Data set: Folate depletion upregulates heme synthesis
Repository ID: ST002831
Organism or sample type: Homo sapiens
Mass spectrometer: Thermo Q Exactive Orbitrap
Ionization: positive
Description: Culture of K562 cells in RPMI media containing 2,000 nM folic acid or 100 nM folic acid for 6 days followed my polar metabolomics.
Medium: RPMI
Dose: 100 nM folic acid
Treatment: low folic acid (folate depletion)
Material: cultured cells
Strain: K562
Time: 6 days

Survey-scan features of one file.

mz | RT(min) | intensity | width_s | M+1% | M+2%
171.113 | 8.24 | 2.0e6 | 253 | - | -
175.119 | 8.24 | 1.8e6 | 17 | 7 | -
116.071 | 8.27 | 7.2e6 | 9 | - | -
159.027 | 8.27 | 6.3e6 | 13 | 4 | -
254.069 | 8.27 | 6.0e6 | 15 | 9 | 5
314.054 | 8.27 | 4.4e6 | 9 | 9 | -
118.086 | 8.27 | 4.2e6 | 82 | - | -
185.092 | 8.27 | 2.2e6 | 9 | - | -
295.051 | 8.27 | 2.1e6 | 13 | 18 | 14
319.009 | 8.27 | 1.8e6 | 11 | - | -
247.092 | 8.27 | 1.6e6 | 17 | 10 | -
303.049 | 8.31 | 3.1e6 | 19 | 9 | -
104.071 | 8.31 | 1.8e6 | 43 | - | -
258.110 | 8.34 | 6.9e6 | 15 | 8 | -
331.077 | 8.38 | 1.9e7 | 15 | 13 | 2
212.056 | 8.45 | 1.0e7 | 11 | 9 | -
298.094 | 8.45 | 7.4e6 | 11 | 8 | -
238.056 | 8.45 | 4.3e6 | 11 | 7 | 4
308.091 | 8.45 | 1.9e6 | 26 | - | -
239.139 | 8.45 | 1.7e6 | 36 | - | -
297.098 | 8.45 | 1.7e6 | 24 | - | -
147.040 | 8.49 | 1.2e7 | 11 | 5 | -
334.077 | 8.49 | 5.5e6 | 11 | 13 | -
258.045 | 8.49 | 3.3e6 | 11 | - | -
204.050 | 8.49 | 2.6e6 | 11 | - | -
245.066 | 8.49 | 2.5e6 | 11 | - | -
369.114 | 8.49 | 2.1e6 | 11 | - | -
172.024 | 8.49 | 1.7e6 | 15 | - | -
219.098 | 8.52 | 1.1e7 | 15 | 9 | -
274.092 | 8.52 | 4.2e6 | 13 | 11 | 17
276.196 | 8.52 | 2.8e6 | 93 | 19 | -
338.050 | 8.52 | 1.8e6 | 11 | - | -
713.067 | 8.52 | 1.8e6 | 11 | - | -
212.095 | 8.56 | 2.3e7 | 21 | 7 | 4
198.098 | 8.56 | 1.5e7 | 9 | 6 | -
275.087 | 8.56 | 6.3e6 | 11 | 12 | -
180.087 | 8.56 | 5.6e6 | 9 | 6 | -
159.040 | 8.56 | 3.7e6 | 11 | - | -
114.055 | 8.56 | 3.6e6 | 13 | 5 | -
342.120 | 8.56 | 2.5e6 | 9 | - | -
145.050 | 8.56 | 2.2e6 | 9 | - | -
203.053 | 8.59 | 2.1e7 | 11 | 7 | -
432.155 | 8.59 | 2.5e6 | 15 | 18 | -
263.074 | 8.59 | 2.0e6 | 19 | - | -
120.066 | 8.70 | 2.5e7 | 15 | 4 | -
441.163 | 8.70 | 2.3e7 | 13 | 19 | 3
102.055 | 8.70 | 4.5e6 | 15 | - | -
74.060 | 8.70 | 2.8e6 | 15 | - | -
156.077 | 8.74 | 5.7e7 | 13 | 7 | 1
110.071 | 8.74 | 6.9e6 | 13 | 7 | -
280.092 | 8.77 | 1.0e7 | 13 | 8 | -
104.107 | 8.77 | 5.4e6 | 9 | 5 | -
251.124 | 8.77 | 1.8e6 | 15 | 13 | -
258.110 | 8.81 | 6.0e8 | 13 | 9 | 1
118.086 | 8.81 | 3.2e6 | 15 | - | -
336.087 | 8.81 | 2.7e6 | 15 | 12 | -
362.084 | 8.81 | 2.4e6 | 15 | 11 | -
284.106 | 8.81 | 1.8e6 | 13 | - | -
184.074 | 8.81 | 1.7e6 | 22 | - | -
259.108 | 8.81 | 1.6e6 | 15 | - | -
132.066 | 8.85 | 1.0e8 | 15 | 5 | 1
132.077 | 8.85 | 7.1e7 | 13 | 3 | -
86.060 | 8.85 | 5.2e6 | 15 | 4 | -
90.055 | 8.88 | 1.9e6 | 17 | - | -
187.035 | 8.92 | 4.5e6 | 15 | 5 | -
129.066 | 8.95 | 1.9e8 | 13 | 0 | -
130.069 | 8.95 | 1.1e7 | 13 | 2 | -
83.060 | 8.95 | 4.6e6 | 13 | - | -
230.096 | 8.95 | 3.7e6 | 15 | - | -
110.071 | 8.99 | 2.7e6 | 11 | - | -
203.053 | 9.03 | 8.1e6 | 9 | 6 | -
320.091 | 9.03 | 5.2e6 | 13 | 12 | 3
348.071 | 9.03 | 3.8e6 | 13 | 11 | -
243.098 | 9.03 | 3.5e6 | 19 | 10 | -
342.073 | 9.03 | 2.3e6 | 9 | 16 | -
146.165 | 9.06 | 6.0e6 | 17 | 8 | -
146.093 | 9.13 | 2.2e7 | 11 | 5 | -
664.117 | 9.13 | 1.9e7 | 15 | 25 | 6
332.562 | 9.13 | 1.6e7 | 13 | 24 | -
123.055 | 9.13 | 6.5e6 | 15 | 5 | -
542.069 | 9.13 | 2.8e6 | 13 | 20 | -
169.059 | 9.17 | 5.8e6 | 22 | 5 | -
130.045 | 9.17 | 3.3e6 | 11 | - | -
147.083 | 9.17 | 2.3e6 | 19 | - | -
147.069 | 9.17 | 2.2e6 | 13 | - | -
130.054 | 9.17 | 2.2e6 | 17 | - | -
147.077 | 9.21 | 4.7e8 | 17 | 0 | 1
130.050 | 9.21 | 4.4e8 | 17 | 5 | 1
148.080 | 9.21 | 2.7e7 | 17 | 2 | 1
84.045 | 9.21 | 2.7e7 | 11 | 3 | -
102.055 | 9.21 | 1.7e6 | 17 | - | -
101.071 | 9.24 | 9.5e6 | 9 | - | -
148.074 | 9.24 | 3.1e6 | 17 | 6 | -
147.072 | 9.24 | 3.1e6 | 9 | - | -
130.045 | 9.24 | 2.6e6 | 15 | - | -
147.082 | 9.24 | 2.5e6 | 13 | - | -
249.108 | 9.24 | 1.7e6 | 22 | - | -
126.022 | 9.31 | 3.2e6 | 13 | - | -
133.061 | 9.38 | 2.1e7 | 13 | 4 | -
84.045 | 9.38 | 1.2e7 | 9 | - | -
90.055 | 9.42 | 6.6e6 | 9 | 3 | -
86.060 | 9.46 | 3.2e6 | 6 | 7 | -
308.091 | 9.53 | 2.9e8 | 12 | 11 | 4
104.071 | 9.53 | 1.9e7 | 13 | 5 | -
179.049 | 9.53 | 6.1e6 | 13 | 5 | 4
87.044 | 9.53 | 5.2e6 | 13 | 5 | -
615.175 | 9.53 | 2.3e6 | 13 | 26 | 12
233.059 | 9.53 | 2.0e6 | 13 | 12 | -
330.073 | 9.56 | 1.2e7 | 19 | 11 | 5
478.113 | 9.56 | 3.5e6 | 13 | 20 | -
308.076 | 9.56 | 1.6e6 | 13 | - | -
120.066 | 9.60 | 2.1e6 | 13 | - | -
346.047 | 9.60 | 1.9e6 | 21 | 10 | -
399.145 | 9.63 | 1.9e7 | 15 | 15 | 4
76.039 | 9.67 | 2.2e6 | 13 | - | -
148.054 | 9.67 | 1.9e6 | 11 | - | -
148.061 | 9.70 | 2.4e8 | 13 | 6 | 1
84.045 | 9.70 | 1.9e7 | 13 | 4 | -
102.055 | 9.70 | 1.4e7 | 13 | 5 | -
106.050 | 9.70 | 6.4e6 | 13 | - | -
216.063 | 9.70 | 2.7e6 | 13 | - | -
184.074 | 9.74 | 8.4e8 | 15 | 5 | 1
367.139 | 9.74 | 2.6e7 | 11 | 10 | 2
176.056 | 9.74 | 7.3e6 | 13 | 6 | -
158.045 | 9.74 | 3.5e6 | 13 | 10 | -
125.000 | 9.74 | 3.3e6 | 15 | - | -
185.071 | 9.74 | 2.8e6 | 15 | - | -
206.055 | 9.78 | 6.3e6 | 17 | 8 | -
184.085 | 9.78 | 1.7e6 | 13 | - | -
118.086 | 9.81 | 3.0e6 | 26 | - | -
116.034 | 9.85 | 2.7e6 | 6 | 6 | -
262.051 | 9.88 | 1.5e7 | 28 | - | -
134.045 | 9.92 | 2.6e7 | 13 | 5 | 1
88.039 | 9.92 | 5.6e6 | 11 | 3 | -
147.077 | 9.99 | 9.9e6 | 19 | - | -
166.071 | 10.03 | 4.7e7 | 9 | - | -
428.037 | 10.03 | 3.3e6 | 17 | 11 | 2
250.092 | 10.03 | 1.6e6 | 13 | - | -
339.070 | 10.06 | 2.3e7 | 13 | 9 | 2
489.115 | 10.06 | 2.7e6 | 13 | 17 | -
608.090 | 10.13 | 5.1e6 | 15 | 20 | 5
212.043 | 10.13 | 3.3e6 | 11 | - | -
245.113 | 10.13 | 1.8e6 | 13 | 12 | -
104.107 | 10.17 | 5.6e7 | 13 | - | -
120.066 | 10.17 | 3.5e6 | 22 | 6 | -
204.087 | 10.17 | 3.1e6 | 15 | 8 | -
210.040 | 10.17 | 1.6e6 | 15 | 11 | -
166.071 | 10.21 | 7.9e7 | 17 | 5 | 1
105.110 | 10.32 | 3.3e6 | 20 | 3 | -
231.098 | 10.32 | 2.6e6 | 11 | 8 | -
241.031 | 10.42 | 2.5e6 | 15 | 6 | -
146.165 | 10.46 | 6.3e6 | 20 | 8 | -
230.066 | 10.46 | 2.1e6 | 24 | 11 | -
213.048 | 10.46 | 1.7e6 | 15 | 6 | -
265.112 | 10.50 | 7.6e6 | 35 | 13 | 5
142.027 | 10.53 | 2.3e6 | 13 | - | -
122.071 | 10.53 | 2.2e6 | 39 | 6 | -
246.061 | 10.75 | 6.4e6 | 17 | 9 | -
166.071 | 10.79 | 1.3e7 | 26 | - | -
118.086 | 10.79 | 2.7e6 | 531 | - | -
147.077 | 10.82 | 1.6e7 | 9 | 6 | -
130.050 | 10.82 | 1.6e7 | 9 | 5 | -
308.091 | 10.82 | 1.5e7 | 35 | - | -
148.061 | 10.82 | 1.1e7 | 9 | 5 | 1
223.075 | 10.82 | 3.1e6 | 15 | 9 | 6
258.110 | 10.82 | 2.6e6 | 9 | - | -
309.129 | 10.82 | 2.5e6 | 9 | - | -
132.066 | 10.82 | 1.7e6 | 9 | - | -
203.053 | 10.86 | 5.6e7 | 11 | 6 | 1
383.116 | 10.86 | 6.9e6 | 9 | 12 | 3
244.079 | 10.86 | 3.9e6 | 11 | 9 | -
309.095 | 10.90 | 1.6e6 | 35 | 14 | 6
508.004 | 11.00 | 2.2e7 | 15 | 11 | 3
287.064 | 11.00 | 1.2e7 | 15 | 7 | 2
529.973 | 11.00 | 7.7e6 | 15 | 23 | 14
405.010 | 11.04 | 3.6e6 | 15 | 10 | 2
621.444 | 11.11 | 2.6e6 | 24 | - | -
351.067 | 11.11 | 2.1e6 | 22 | 13 | -
231.011 | 11.11 | 1.7e6 | 19 | 9 | -
709.935 | 11.15 | 3.6e6 | 26 | - | -
621.319 | 11.15 | 2.6e6 | 28 | - | -
291.130 | 11.15 | 2.5e6 | 11 | 10 | -
621.194 | 11.15 | 1.9e6 | 24 | 55 | -
710.365 | 11.15 | 1.7e6 | 24 | - | -
710.221 | 11.18 | 2.4e6 | 26 | - | -
709.792 | 11.18 | 2.4e6 | 24 | - | -
710.078 | 11.22 | 3.3e6 | 30 | - | -
621.570 | 11.22 | 1.9e6 | 33 | - | -
305.098 | 11.26 | 1.2e7 | 13 | 12 | 2
327.080 | 11.26 | 5.2e6 | 13 | 12 | 2
350.156 | 11.26 | 2.3e6 | 13 | 14 | -
375.115 | 11.29 | 5.7e7 | 15 | 14 | 2
427.095 | 11.29 | 2.9e6 | 15 | 17 | 7
277.103 | 11.40 | 1.7e6 | 13 | 10 | -
242.642 | 11.47 | 5.1e6 | 17 | 23 | -
340.081 | 11.62 | 3.3e6 | 13 | 10 | 4
169.097 | 11.73 | 2.8e6 | 31 | 9 | -
146.165 | 11.73 | 1.7e6 | 24 | 10 | -
307.083 | 11.80 | 3.1e7 | 13 | 26 | -
613.159 | 11.80 | 3.0e7 | 13 | 24 | 9
